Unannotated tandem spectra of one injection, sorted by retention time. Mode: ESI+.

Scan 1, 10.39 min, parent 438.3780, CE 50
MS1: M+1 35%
Intense: 53.136,277.998,401.001,54.924

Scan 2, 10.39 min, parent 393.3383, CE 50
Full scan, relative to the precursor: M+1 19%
Intense: 322.253,73.514,305.798,102.487,82.046,308.479

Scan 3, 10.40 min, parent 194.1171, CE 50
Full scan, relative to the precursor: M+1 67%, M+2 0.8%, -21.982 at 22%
Intense: 135.044,194.118,58.065,107.050 | Moderate: 50.981

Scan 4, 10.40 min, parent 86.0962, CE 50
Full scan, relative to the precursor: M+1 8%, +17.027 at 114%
Intense: 86.096,47.306

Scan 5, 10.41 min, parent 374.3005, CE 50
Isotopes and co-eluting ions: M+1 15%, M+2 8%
Intense: 216.881,52.033,129.668

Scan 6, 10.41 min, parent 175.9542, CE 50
Intense: 56.675,83.234,78.191,165.364,174.432

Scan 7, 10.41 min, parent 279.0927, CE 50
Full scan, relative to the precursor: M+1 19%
Intense: 201.047,232.057,279.091,241.841,56.980

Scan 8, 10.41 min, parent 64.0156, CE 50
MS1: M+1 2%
Intense: 47.865

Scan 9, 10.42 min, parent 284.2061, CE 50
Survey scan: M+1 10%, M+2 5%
Intense: 192.139,239.702,80.558,172.038,158.459,158.663,188.161

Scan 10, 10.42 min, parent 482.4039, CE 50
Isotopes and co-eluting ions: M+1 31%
Intense: 89.060,179.187,123.093,253.888

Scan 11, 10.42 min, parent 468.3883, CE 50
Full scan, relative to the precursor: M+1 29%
Intense: 312.607,56.719,57.694

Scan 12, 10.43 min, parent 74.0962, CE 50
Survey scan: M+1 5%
Intense: 74.096 | Moderate: 46.065

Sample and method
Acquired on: Thermo Orbitrap Exploris 240
Sample: run type: blank
Dataset: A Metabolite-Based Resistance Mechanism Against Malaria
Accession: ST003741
